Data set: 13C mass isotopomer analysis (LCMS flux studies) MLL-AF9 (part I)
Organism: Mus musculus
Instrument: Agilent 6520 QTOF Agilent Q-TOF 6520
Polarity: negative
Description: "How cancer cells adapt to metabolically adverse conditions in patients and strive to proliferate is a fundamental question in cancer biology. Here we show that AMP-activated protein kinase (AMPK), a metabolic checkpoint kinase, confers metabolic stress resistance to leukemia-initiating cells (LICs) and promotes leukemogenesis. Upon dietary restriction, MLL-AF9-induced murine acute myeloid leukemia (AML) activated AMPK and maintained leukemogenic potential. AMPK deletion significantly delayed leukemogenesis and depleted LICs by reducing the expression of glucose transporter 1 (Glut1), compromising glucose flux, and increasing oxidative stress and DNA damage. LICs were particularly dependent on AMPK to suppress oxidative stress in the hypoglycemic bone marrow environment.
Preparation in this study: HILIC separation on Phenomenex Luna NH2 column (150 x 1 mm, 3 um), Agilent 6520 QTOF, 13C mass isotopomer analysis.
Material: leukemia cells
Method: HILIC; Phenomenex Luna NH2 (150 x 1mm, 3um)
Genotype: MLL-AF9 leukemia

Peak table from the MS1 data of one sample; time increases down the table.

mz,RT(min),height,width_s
893.541,3.85,1.1e3,29
345.105,3.87,1.7e3,13
741.497,3.87,1.4e3,12
267.159,3.88,2.3e3,13
814.529,3.90,2.3e3,71
220.040,3.90,1.9e3,23
749.521,3.90,1.5e3,27
838.571,3.90,1.2e3,24
271.151,3.92,1.3e3,7
848.659,3.92,1.1e3,7
185.153,3.93,3.8e3,19
267.161,3.95,2.4e3,20
391.284,3.98,1.4e3,9
274.054,3.98,1.2e3,6
799.543,4.00,1.5e3,104
329.151,4.00,1.4e3,25
365.116,4.02,2.0e3,21
700.531,4.03,1.3e3,19
271.226,4.05,2.0e3,28
289.055,4.05,1.7e3,5
227.196,4.05,1.5e3,6
275.054,4.05,1.5e3,51
181.064,4.07,2.0e3,33
864.553,4.07,1.6e3,15
377.084,4.08,1.7e3,23
168.065,4.10,1.4e3,34
445.133,4.12,1.6e3,23
368.357,4.12,1.4e3,14
230.986,4.12,1.2e3,41
901.544,4.13,1.4e3,67
877.543,4.13,1.3e3,57
465.342,4.13,1.2e3,26
138.019,4.15,2.5e3,12
220.043,4.15,1.2e3,13
367.356,4.17,3.9e3,34
329.091,4.18,1.2e3,17
815.541,4.20,1.3e3,16
677.544,4.20,1.2e3,7
855.505,4.20,1.2e3,31
792.521,4.23,2.7e3,55
601.232,4.23,1.6e3,41
487.398,4.25,1.5e3,29
368.361,4.25,1.3e3,30
124.990,4.27,1.7e3,12
740.516,4.28,2.0e3,12
171.011,4.28,1.6e3,19
903.558,4.28,1.4e3,34
467.168,4.30,1.9e3,26
275.051,4.32,1.4e3,8
675.499,4.37,1.2e3,31
466.169,4.38,4.3e3,68
515.152,4.38,2.8e3,53
321.072,4.38,2.0e3,31
407.155,4.40,3.4e3,67
173.117,4.40,2.0e3,31
793.517,4.40,1.3e3,27
207.012,4.40,1.2e3,11
756.527,4.40,1.2e3,8
359.116,4.42,2.3e3,64
670.623,4.43,1.3e3,9
659.199,4.43,1.3e3,47
275.055,4.43,1.3e3,11
386.821,4.43,1.2e3,64
793.308,4.43,1.2e3,61
243.195,4.43,1.1e3,7
401.049,4.45,1.2e3,21
881.521,4.47,3.3e3,40
867.546,4.47,1.9e3,76
831.504,4.47,1.4e3,34
117.033,4.48,1.9e3,8
286.100,4.48,1.3e3,71
467.159,4.50,1.7e3,14
336.092,4.50,1.6e3,29
321.072,4.50,1.3e3,9
794.538,4.50,1.3e3,13
221.080,4.50,1.2e3,22
347.090,4.50,1.1e3,22
74.007,4.52,3.9e3,25
667.189,4.52,2.0e3,14
467.165,4.52,1.8e3,30
662.544,4.53,1.3e3,25
688.569,4.53,1.2e3,10
479.173,4.55,2.9e3,65
369.236,4.55,1.6e3,27
271.153,4.55,1.5e3,20
526.146,4.55,1.3e3,27
391.049,4.55,1.2e3,20
271.100,4.57,3.9e3,49
171.058,4.57,1.9e3,25
879.560,4.57,1.6e3,40
388.824,4.57,1.2e3,88
195.045,4.57,1.2e3,14
396.276,4.57,1.1e3,26
739.255,4.58,1.3e3,22
525.142,4.60,2.9e3,60
117.034,4.60,1.8e3,19
492.342,4.60,1.7e3,37
701.511,4.60,1.7e3,17
480.175,4.60,1.3e3,45
326.034,4.60,1.2e3,54
